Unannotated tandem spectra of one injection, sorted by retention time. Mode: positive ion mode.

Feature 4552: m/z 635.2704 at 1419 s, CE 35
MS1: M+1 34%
618.261 ... 100 | 617.327 ... 9 | 608.284 ... 14 | 607.669 ... 7 | 600.445 ... 1 | 590.322 ... 16 | 589.548 ... 3 | 499.171 ... 3 | 498.325 ... 2 | 481.206 ... 3 | 480.173 ... 2 | 473.241 ... 6 | 472.262 ... 3 | 471.196 ... 2 | 470.208 ... 1 | 469.148 ... 1 | 455.282 ... 3 | 454.250 ... 1 | 399.214 ... 1

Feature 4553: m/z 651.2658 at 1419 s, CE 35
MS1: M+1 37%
633.184 ... 100 | 623.257 ... 1 | 615.284 ... 1 | 605.194 ... 6 | 514.172 ... 10 | 498.194 ... 2 | 496.172 ... 4 | 472.296 ... 2 | 414.264 ... 8 | 277.096 ... 1

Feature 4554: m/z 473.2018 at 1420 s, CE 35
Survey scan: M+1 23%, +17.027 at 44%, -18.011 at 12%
464.015 ... 2 | 455.102 ... 48 | 454.272 ... 7 | 437.148 ... 19 | 436.464 ... 5 | 429.230 ... 2 | 419.119 ... 3 | 415.177 ... 3 | 411.028 ... 3 | 333.154 ... 2 | 315.144 ... 3 | 291.175 ... 4 | 261.142 ... 2 | 249.156 ... 6 | 230.925 ... 2 | 225.127 ... 100 | 207.180 ... 50 | 189.222 ... 6 | 179.129 ... 9 | 167.065 ... 9 | 149.185 ... 9 | 147.135 ... 3

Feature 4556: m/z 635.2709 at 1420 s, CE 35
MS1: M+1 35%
618.248 ... 27 | 617.203 ... 100 | 608.268 ... 5 | 607.218 ... 13 | 590.240 ... 4 | 589.241 ... 12 | 499.137 ... 1 | 498.186 ... 4 | 480.209 ... 3 | 473.246 ... 2 | 472.274 ... 6 | 470.136 ... 2 | 468.168 ... 1 | 454.253 ... 3 | 398.234 ... 2

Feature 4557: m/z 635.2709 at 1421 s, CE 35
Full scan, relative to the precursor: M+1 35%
618.161 ... 100 | 608.330 ... 17 | 607.417 ... 4 | 600.169 ... 2 | 590.287 ... 15 | 589.547 ... 3 | 499.156 ... 3 | 498.275 ... 2 | 481.221 ... 3 | 480.107 ... 1 | 473.287 ... 6 | 472.287 ... 3 | 471.180 ... 2 | 469.255 ... 2 | 455.226 ... 3 | 454.426 ... 2 | 399.196 ... 1

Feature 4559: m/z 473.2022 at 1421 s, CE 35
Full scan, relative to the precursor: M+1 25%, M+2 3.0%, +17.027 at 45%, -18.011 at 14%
463.957 ... 2 | 454.980 ... 60 | 437.017 ... 24 | 429.110 ... 2 | 419.224 ... 3 | 415.151 ... 4 | 411.119 ... 3 | 397.149 ... 3 | 387.251 ... 2 | 333.110 ... 4 | 315.015 ... 3 | 291.215 ... 5 | 261.185 ... 2 | 249.112 ... 7 | 225.110 ... 100 | 207.101 ... 52 | 189.175 ... 4 | 179.130 ... 8 | 171.216 ... 2 | 167.145 ... 6 | 165.074 ... 2 | 149.098 ... 9

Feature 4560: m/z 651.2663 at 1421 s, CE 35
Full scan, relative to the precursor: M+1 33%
633.162 ... 100 | 623.368 ... 2 | 615.220 ... 3 | 605.267 ... 6 | 514.137 ... 9 | 498.140 ... 2 | 496.251 ... 3 | 472.213 ... 5 | 454.188 ... 1 | 414.145 ... 7 | 277.186 ... 1

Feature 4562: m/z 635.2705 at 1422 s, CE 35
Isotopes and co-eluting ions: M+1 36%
618.253 ... 25 | 617.248 ... 100 | 608.318 ... 3 | 607.190 ... 12 | 590.348 ... 4 | 589.261 ... 10 | 499.208 ... 1 | 498.176 ... 3 | 481.258 ... 1 | 480.215 ... 4 | 473.188 ... 1 | 472.143 ... 6 | 470.206 ... 1 | 468.250 ... 2 | 454.246 ... 2 | 398.309 ... 1

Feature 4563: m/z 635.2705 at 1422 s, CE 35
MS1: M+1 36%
618.301 ... 100 | 617.685 ... 11 | 608.123 ... 18 | 600.278 ... 1 | 590.185 ... 18 | 499.157 ... 4 | 498.144 ... 1 | 481.323 ... 4 | 480.182 ... 2 | 473.236 ... 6 | 472.155 ... 3 | 471.294 ... 2 | 469.215 ... 3 | 468.221 ... 1 | 455.297 ... 3 | 454.313 ... 1 | 398.310 ... 1

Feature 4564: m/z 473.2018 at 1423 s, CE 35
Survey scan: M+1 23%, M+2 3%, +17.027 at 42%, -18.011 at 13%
455.039 ... 54 | 454.014 ... 6 | 437.017 ... 25 | 419.098 ... 4 | 415.281 ... 3 | 411.361 ... 2 | 387.181 ... 2 | 333.107 ... 2 | 315.188 ... 3 | 291.250 ... 4 | 261.054 ... 2 | 249.050 ... 5 | 231.016 ... 2 | 225.141 ... 100 | 207.063 ... 58 | 191.131 ... 2 | 189.156 ... 5 | 179.152 ... 9 | 171.143 ... 3 | 166.944 ... 8 | 149.142 ... 8 | 147.155 ... 3

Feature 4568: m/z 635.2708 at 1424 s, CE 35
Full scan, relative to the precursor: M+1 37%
618.227 ... 33 | 617.225 ... 100 | 608.281 ... 2 | 607.229 ... 9 | 590.369 ... 4 | 589.228 ... 11 | 499.137 ... 1 | 498.172 ... 4 | 481.245 ... 1 | 480.213 ... 5 | 472.204 ... 5 | 470.180 ... 1 | 468.174 ... 4 | 454.189 ... 3 | 398.330 ... 2

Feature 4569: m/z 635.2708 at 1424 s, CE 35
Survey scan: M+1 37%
618.218 ... 100 | 608.381 ... 9 | 607.653 ... 2 | 590.151 ... 12 | 499.190 ... 4 | 498.081 ... 1 | 481.308 ... 4 | 480.341 ... 2 | 473.297 ... 4 | 472.205 ... 2 | 469.228 ... 3 | 468.176 ... 1 | 455.204 ... 2

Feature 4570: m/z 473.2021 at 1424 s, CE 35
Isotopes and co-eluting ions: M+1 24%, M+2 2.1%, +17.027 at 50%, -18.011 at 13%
455.129 ... 51 | 454.335 ... 8 | 437.216 ... 20 | 436.440 ... 3 | 419.075 ... 3 | 415.262 ... 3 | 411.135 ... 2 | 333.227 ... 3 | 315.110 ... 3 | 291.119 ... 4 | 261.289 ... 2 | 249.165 ... 6 | 231.117 ... 2 | 225.056 ... 100 | 207.117 ... 52 | 191.022 ... 2 | 189.199 ... 5 | 179.103 ... 9 | 167.160 ... 6 | 165.163 ... 2 | 149.115 ... 9 | 147.045 ... 3

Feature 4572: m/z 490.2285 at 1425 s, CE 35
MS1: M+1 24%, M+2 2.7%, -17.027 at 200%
472.570 ... 87 | 471.386 ... 4 | 470.734 ... 1 | 470.076 ... 1 | 454.991 ... 22 | 454.193 ... 5 | 436.964 ... 13 | 370.770 ... 1 | 315.164 ... 3 | 290.835 ... 3 | 248.993 ... 3 | 231.047 ... 6 | 225.010 ... 59 | 207.162 ... 100 | 189.203 ... 3 | 179.114 ... 15 | 170.974 ... 1 | 167.007 ... 1 | 165.124 ... 2 | 151.113 ... 7 | 149.076 ... 1 | 147.175 ... 2

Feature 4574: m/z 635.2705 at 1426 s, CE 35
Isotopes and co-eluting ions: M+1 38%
618.300 ... 30 | 617.201 ... 100 | 608.221 ... 2 | 607.245 ... 6 | 590.379 ... 3 | 589.288 ... 8 | 499.222 ... 1 | 498.194 ... 5 | 481.365 ... 2 | 480.159 ... 4 | 472.188 ... 4 | 470.253 ... 1 | 468.195 ... 4 | 454.183 ... 2 | 398.338 ... 1

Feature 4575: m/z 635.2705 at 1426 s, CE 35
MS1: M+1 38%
618.195 ... 100 | 608.312 ... 8 | 607.300 ... 1 | 590.265 ... 10 | 589.345 ... 1 | 499.112 ... 4 | 481.227 ... 4 | 480.250 ... 1 | 473.307 ... 3 | 472.274 ... 2 | 469.243 ... 3 | 468.215 ... 2 | 455.343 ... 1 | 399.247 ... 1

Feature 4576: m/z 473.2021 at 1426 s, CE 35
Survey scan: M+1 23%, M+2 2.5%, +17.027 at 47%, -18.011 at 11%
464.244 ... 2 | 455.054 ... 46 | 454.412 ... 8 | 453.752 ... 2 | 437.236 ... 18 | 429.275 ... 2 | 419.152 ... 3 | 415.098 ... 2 | 411.028 ... 3 | 333.164 ... 2 | 315.122 ... 3 | 291.222 ... 4 | 249.146 ... 5 | 231.091 ... 2 | 225.061 ... 100 | 207.165 ... 52 | 189.174 ... 5 | 179.109 ... 9 | 171.142 ... 3 | 167.167 ... 7 | 149.062 ... 9 | 147.133 ... 3

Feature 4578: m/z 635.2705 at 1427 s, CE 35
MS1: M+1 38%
619.233 ... 100 | 618.564 ... 10 | 617.290 ... 2 | 609.163 ... 9 | 601.308 ... 1 | 591.302 ... 9 | 590.528 ... 2 | 500.199 ... 4 | 499.143 ... 2 | 482.199 ... 3 | 481.248 ... 2 | 474.312 ... 3 | 473.259 ... 1 | 472.320 ... 2 | 470.160 ... 3 | 469.239 ... 2 | 456.247 ... 1

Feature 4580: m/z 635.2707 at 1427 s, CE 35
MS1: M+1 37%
618.242 ... 24 | 617.234 ... 100 | 608.201 ... 2 | 607.232 ... 8 | 590.302 ... 3 | 589.188 ... 8 | 499.244 ... 1 | 498.130 ... 4 | 480.162 ... 5 | 473.218 ... 1 | 472.279 ... 4 | 470.301 ... 1 | 469.464 ... 1 | 468.209 ... 4 | 454.143 ... 2 | 398.251 ... 1

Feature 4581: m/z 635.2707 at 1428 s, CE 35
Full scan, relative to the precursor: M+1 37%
618.214 ... 100 | 608.230 ... 9 | 607.505 ... 2 | 590.186 ... 12 | 499.341 ... 3 | 498.436 ... 2 | 481.316 ... 4 | 480.121 ... 1 | 473.301 ... 4 | 472.333 ... 2 | 471.260 ... 1 | 469.261 ... 3 | 468.142 ... 1 | 455.226 ... 2

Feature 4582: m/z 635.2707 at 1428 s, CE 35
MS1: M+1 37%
619.274 ... 100 | 618.367 ... 23 | 617.321 ... 4 | 609.283 ... 11 | 608.042 ... 3 | 601.440 ... 1 | 591.365 ... 11 | 590.524 ... 4 | 500.200 ... 4 | 499.177 ... 2 | 482.282 ... 3 | 481.303 ... 2 | 474.201 ... 4 | 473.198 ... 2 | 472.275 ... 2 | 471.213 ... 1 | 470.233 ... 2 | 469.192 ... 2 | 456.174 ... 1 | 455.253 ... 1

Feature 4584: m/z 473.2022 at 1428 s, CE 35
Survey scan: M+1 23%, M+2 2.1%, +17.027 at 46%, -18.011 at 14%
464.318 ... 5 | 455.066 ... 61 | 454.250 ... 9 | 445.236 ... 3 | 436.965 ... 25 | 428.896 ... 5 | 419.098 ... 2 | 411.049 ... 3 | 333.286 ... 3 | 315.091 ... 3 | 291.059 ... 3 | 249.153 ... 4 | 231.136 ... 2 | 225.100 ... 100 | 207.075 ... 48 | 191.111 ... 2 | 189.148 ... 3 | 179.194 ... 9 | 171.222 ... 3 | 167.096 ... 7 | 149.109 ... 8 | 147.079 ... 5

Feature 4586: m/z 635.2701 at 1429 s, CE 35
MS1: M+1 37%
618.338 ... 27 | 617.259 ... 100 | 608.262 ... 3 | 607.192 ... 12 | 599.187 ... 1 | 590.404 ... 4 | 589.214 ... 13 | 499.181 ... 1 | 498.191 ... 4 | 481.222 ... 1 | 480.256 ... 4 | 473.363 ... 1 | 472.212 ... 6 | 470.258 ... 1 | 468.277 ... 3 | 454.177 ... 2 | 426.379 ... 1 | 398.282 ... 1

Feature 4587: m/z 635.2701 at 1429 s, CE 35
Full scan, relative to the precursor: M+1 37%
618.213 ... 100 | 608.401 ... 10 | 607.727 ... 4 | 590.211 ... 15 | 499.183 ... 4 | 498.146 ... 1 | 481.253 ... 2 | 480.401 ... 2 | 473.263 ... 4 | 472.400 ... 3 | 471.174 ... 2 | 469.240 ... 2 | 455.246 ... 3 | 399.244 ... 1

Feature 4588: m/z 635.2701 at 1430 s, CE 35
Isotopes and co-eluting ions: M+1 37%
619.187 ... 100 | 617.370 ... 4 | 609.285 ... 13 | 608.463 ... 2 | 601.310 ... 1 | 591.341 ... 12 | 590.643 ... 2 | 500.181 ... 3 | 499.175 ... 1 | 482.234 ... 3 | 481.372 ... 2 | 474.321 ... 5 | 473.244 ... 3 | 472.161 ... 3 | 470.261 ... 2 | 469.257 ... 1 | 456.197 ... 2 | 455.173 ... 1 | 454.328 ... 1

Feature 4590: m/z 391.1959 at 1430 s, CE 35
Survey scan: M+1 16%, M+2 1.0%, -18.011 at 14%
374.131 ... 2 | 372.960 ... 100 | 355.035 ... 14 | 354.286 ... 4 | 346.177 ... 2 | 337.336 ... 1 | 329.236 ... 4 | 279.008 ... 4 | 269.172 ... 2 | 260.240 ... 1 | 251.075 ... 1 | 247.072 ... 2 | 245.194 ... 1 | 231.049 ... 66 | 213.101 ... 1 | 187.138 ... 3 | 167.042 ... 3 | 161.015 ... 2 | 149.117 ... 11 | 127.068 ... 2

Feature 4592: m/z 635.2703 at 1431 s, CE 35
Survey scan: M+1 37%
618.224 ... 25 | 617.235 ... 100 | 608.178 ... 4 | 607.194 ... 15 | 590.250 ... 6 | 589.221 ... 13 | 498.122 ... 4 | 480.265 ... 3 | 473.355 ... 2 | 472.258 ... 7 | 469.950 ... 2 | 468.156 ... 2 | 454.166 ... 3 | 444.180 ... 1 | 398.319 ... 1

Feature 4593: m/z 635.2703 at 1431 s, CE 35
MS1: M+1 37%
618.178 ... 100 | 608.132 ... 19 | 600.264 ... 2 | 590.221 ... 22 | 499.209 ... 3 | 498.160 ... 2 | 481.252 ... 3 | 480.213 ... 1 | 473.194 ... 8 | 472.233 ... 3 | 471.301 ... 2 | 470.326 ... 1 | 469.217 ... 1 | 455.254 ... 3 | 454.375 ... 2 | 399.278 ... 1

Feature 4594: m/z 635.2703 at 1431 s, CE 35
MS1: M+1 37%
619.298 ... 100 | 618.503 ... 27 | 617.358 ... 3 | 609.206 ... 20 | 608.262 ... 5 | 601.254 ... 3 | 591.291 ... 19 | 590.490 ... 6 | 589.557 ... 2 | 500.212 ... 4 | 499.220 ... 3 | 482.282 ... 3 | 481.342 ... 3 | 474.230 ... 7 | 473.190 ... 5 | 472.217 ... 4 | 471.250 ... 2 | 470.205 ... 1 | 469.273 ... 1 | 456.402 ... 3 | 455.302 ... 3 | 454.330 ... 2

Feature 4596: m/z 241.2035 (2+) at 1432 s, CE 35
464.475 ... 2 | 343.383 ... 10 | 342.296 ... 100 | 140.122 ... 3 | 123.078 ... 16 | 81.102 ... 4

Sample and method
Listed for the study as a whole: Physcomitrium patens, blank sample
Acquired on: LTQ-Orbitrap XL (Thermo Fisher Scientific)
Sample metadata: treatment: 34S treatment; organism: Physcomitrium patens; strain: Gransden; tissue: gametophore
Study: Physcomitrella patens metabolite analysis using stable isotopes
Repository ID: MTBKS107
